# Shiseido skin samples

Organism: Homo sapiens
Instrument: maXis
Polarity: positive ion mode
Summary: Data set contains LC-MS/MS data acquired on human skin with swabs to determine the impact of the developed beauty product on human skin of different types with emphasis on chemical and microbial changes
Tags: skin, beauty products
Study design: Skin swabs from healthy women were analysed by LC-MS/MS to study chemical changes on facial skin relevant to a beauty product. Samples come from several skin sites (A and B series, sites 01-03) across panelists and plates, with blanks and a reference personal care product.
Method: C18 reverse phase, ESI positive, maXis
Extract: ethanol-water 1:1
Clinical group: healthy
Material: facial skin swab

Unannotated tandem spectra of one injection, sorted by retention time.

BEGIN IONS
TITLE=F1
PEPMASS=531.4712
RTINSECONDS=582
98.020 77
158.966 79
226.950 100
228.094 56
274.877 65
274.929 10
277.887 49
318.147 55
327.042 55
366.778 50
371.157 45
413.223 52
416.775 48
464.186 65
487.383 73
511.229 33
511.281 68
512.997 47
529.006 30
529.251 39
END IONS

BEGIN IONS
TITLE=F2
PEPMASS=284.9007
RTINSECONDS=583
80.950 83
124.130 29
156.914 52
158.965 64
189.093 70
226.103 100
233.902 75
237.099 20
242.140 64
243.121 36
261.894 57
261.914 61
269.247 65
279.899 42
END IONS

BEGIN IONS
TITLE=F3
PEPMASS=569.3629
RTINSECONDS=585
133.971 40
161.015 64
161.843 16
164.920 100
200.893 29
254.972 52
260.859 43
273.142 41
282.303 46
285.830 30
345.125 31
362.895 31
373.289 8
408.861 54
411.233 38
457.261 28
466.860 35
495.426 33
498.970 14
501.206 14
531.480 27
566.575 59
END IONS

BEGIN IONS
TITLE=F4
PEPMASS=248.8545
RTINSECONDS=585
80.947 100
124.084 39
189.109 38
214.150 5
247.101 31
247.158 21
END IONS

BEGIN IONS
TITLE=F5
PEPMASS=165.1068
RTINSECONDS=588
124.085 100
134.962 37
148.110 48
END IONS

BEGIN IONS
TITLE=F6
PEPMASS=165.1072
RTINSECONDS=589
83.081 10
107.087 10
107.975 6
125.077 14
137.968 11
139.120 13
165.111 100
END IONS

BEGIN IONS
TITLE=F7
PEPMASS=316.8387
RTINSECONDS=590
148.937 55
190.967 32
208.906 7
209.207 11
271.993 28
315.175 100
END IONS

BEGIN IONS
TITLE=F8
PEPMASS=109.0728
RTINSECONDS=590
108.517 17
109.074 100
109.100 14
END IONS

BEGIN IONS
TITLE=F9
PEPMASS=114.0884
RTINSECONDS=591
113.087 12
114.029 42
114.051 28
114.090 100
END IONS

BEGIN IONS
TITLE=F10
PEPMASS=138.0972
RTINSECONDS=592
137.078 19
137.108 56
138.066 21
138.101 100
END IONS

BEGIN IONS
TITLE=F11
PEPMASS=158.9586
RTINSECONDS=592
90.976 100
158.962 19
END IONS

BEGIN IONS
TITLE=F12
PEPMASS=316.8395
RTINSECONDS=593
80.948 40
82.943 48
148.934 60
162.905 36
232.114 9
260.109 37
264.711 15
315.155 87
315.177 100
END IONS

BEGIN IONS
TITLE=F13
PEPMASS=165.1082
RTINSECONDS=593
124.088 36
124.114 15
165.110 100
END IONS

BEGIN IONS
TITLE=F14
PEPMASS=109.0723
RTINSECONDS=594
109.076 100
109.377 3
109.515 15
END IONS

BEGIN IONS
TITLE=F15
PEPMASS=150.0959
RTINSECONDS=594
85.048 18
100.955 38
116.971 100
END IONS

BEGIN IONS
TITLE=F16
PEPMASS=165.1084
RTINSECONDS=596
84.044 29
106.043 10
124.086 100
125.081 48
147.104 21
148.091 23
END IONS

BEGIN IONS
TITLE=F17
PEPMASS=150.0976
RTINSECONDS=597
80.948 67
109.071 53
110.097 49
115.962 49
118.959 22
133.075 100
END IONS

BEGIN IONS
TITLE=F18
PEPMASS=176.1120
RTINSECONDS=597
106.951 58
118.063 54
135.094 54
136.089 71
160.086 100
END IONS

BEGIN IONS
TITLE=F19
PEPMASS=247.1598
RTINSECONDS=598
122.077 8
124.066 7
124.086 100
125.089 14
156.984 5
178.092 5
178.933 6
190.116 7
229.993 5
243.890 5
245.157 5
END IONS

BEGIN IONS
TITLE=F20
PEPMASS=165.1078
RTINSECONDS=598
76.933 83
78.941 35
84.958 78
88.962 82
101.965 26
117.960 63
118.948 29
118.965 35
118.982 43
125.066 56
134.963 41
137.967 31
138.993 45
141.933 48
145.958 35
146.004 63
147.986 100
148.083 52
152.971 39
159.981 56
162.004 61
163.015 29
END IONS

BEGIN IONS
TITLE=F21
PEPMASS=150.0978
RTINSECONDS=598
89.941 23
98.958 22
98.986 42
112.966 29
113.961 34
115.953 24
116.971 100
117.978 32
118.966 87
130.970 29
131.975 62
132.964 63
138.985 42
141.008 30
150.098 25
END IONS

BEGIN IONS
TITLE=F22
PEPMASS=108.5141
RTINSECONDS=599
78.001 19
87.001 95
88.022 22
88.947 11
89.955 30
89.967 20
90.947 22
95.033 22
96.006 7
98.012 100
99.012 22
99.091 7
100.032 24
106.960 9
END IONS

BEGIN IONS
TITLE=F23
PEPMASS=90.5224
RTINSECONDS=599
74.977 11
79.016 67
87.006 10
88.023 100
88.068 1
END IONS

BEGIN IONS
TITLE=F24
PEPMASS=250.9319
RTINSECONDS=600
133.969 45
140.003 20
151.974 18
158.927 51
167.854 14
186.932 21
190.906 21
191.942 21
196.933 18
204.936 24
214.917 57
215.929 13
216.938 18
217.911 24
222.944 29
227.964 42
228.958 30
229.986 30
232.927 100
233.936 34
235.935 18
238.949 23
END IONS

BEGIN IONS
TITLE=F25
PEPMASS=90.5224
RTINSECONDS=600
79.015 56
88.021 100
88.522 27
END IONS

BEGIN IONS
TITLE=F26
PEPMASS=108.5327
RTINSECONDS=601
86.008 55
87.002 36
89.958 24
90.948 100
98.012 89
99.012 28
100.012 51
100.926 7
END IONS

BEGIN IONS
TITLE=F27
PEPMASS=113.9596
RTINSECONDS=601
101.525 35
113.962 100
END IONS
